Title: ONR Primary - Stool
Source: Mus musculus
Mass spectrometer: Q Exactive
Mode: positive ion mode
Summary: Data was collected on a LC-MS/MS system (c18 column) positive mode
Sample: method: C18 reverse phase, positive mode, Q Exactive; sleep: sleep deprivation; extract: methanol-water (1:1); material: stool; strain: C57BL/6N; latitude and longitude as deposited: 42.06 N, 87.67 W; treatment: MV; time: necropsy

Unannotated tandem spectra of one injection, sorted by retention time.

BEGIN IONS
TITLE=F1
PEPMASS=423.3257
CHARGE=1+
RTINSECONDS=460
189.1636 100
187.1480 59
201.1635 57
95.0855 49
119.0855 42
133.1011 38
175.1481 37
109.1012 33
163.1481 29
121.1012 28
107.0855 26
203.1795 25
161.1326 25
135.1167 24
END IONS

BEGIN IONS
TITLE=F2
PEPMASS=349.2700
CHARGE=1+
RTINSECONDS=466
349.2717 100
327.1640 9
109.1014 7
END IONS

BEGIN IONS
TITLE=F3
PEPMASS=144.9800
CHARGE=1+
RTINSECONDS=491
121.9661 100
62.9294 21
103.9554 11
144.9818 4
END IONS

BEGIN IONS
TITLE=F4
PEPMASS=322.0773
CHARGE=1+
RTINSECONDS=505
299.0611 100
283.0284 14
281.0504 12
300.0613 9
END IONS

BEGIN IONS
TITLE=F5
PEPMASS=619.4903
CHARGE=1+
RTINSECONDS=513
619.4945 100
321.2394 58
77.9693 8
152.8528 8
538.7325 8
81.0702 8
173.9787 7
219.0553 7
112.1127 7
172.8366 7
51.9835 6
61.9146 6
END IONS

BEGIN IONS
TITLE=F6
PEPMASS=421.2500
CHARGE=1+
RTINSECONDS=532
357.2084 100
339.1976 28
337.1821 28
375.2190 27
335.1659 20
355.1922 15
358.2112 10
380.2245 5
END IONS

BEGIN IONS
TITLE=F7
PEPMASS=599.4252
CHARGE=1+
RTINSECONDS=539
599.4268 100
203.0534 2
277.9987 2
271.2918 2
220.1339 2
407.2682 2
72.0923 1
57.9934 1
END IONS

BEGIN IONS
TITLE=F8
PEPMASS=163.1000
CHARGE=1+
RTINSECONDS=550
113.9635 100
72.9373 39
131.9740 37
163.0975 27
90.9475 13
71.9295 5
55.9347 3
133.9531 3
END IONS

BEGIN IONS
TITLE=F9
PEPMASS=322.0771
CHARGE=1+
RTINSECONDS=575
299.0609 100
283.0295 15
300.0615 13
281.0505 11
266.9987 4
END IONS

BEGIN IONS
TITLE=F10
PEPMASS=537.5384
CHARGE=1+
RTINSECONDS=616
282.2783 100
264.2682 29
281.2944 24
299.3044 22
265.2704 8
282.3070 8
475.9018 7
256.9761 6
203.1008 6
201.0452 6
111.1427 6
79.8900 5
101.9433 5
51.0195 4
END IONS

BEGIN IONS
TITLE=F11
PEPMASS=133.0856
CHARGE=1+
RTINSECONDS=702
89.0597 100
89.0020 41
98.0072 29
64.9275 16
123.9641 10
117.9593 6
90.0007 5
99.0058 5
121.0119 4
72.0245 3
END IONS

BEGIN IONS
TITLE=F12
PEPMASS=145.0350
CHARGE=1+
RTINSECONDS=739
122.0190 100
121.9660 39
84.9597 25
62.9293 9
97.0075 7
102.9699 4
103.9554 3
END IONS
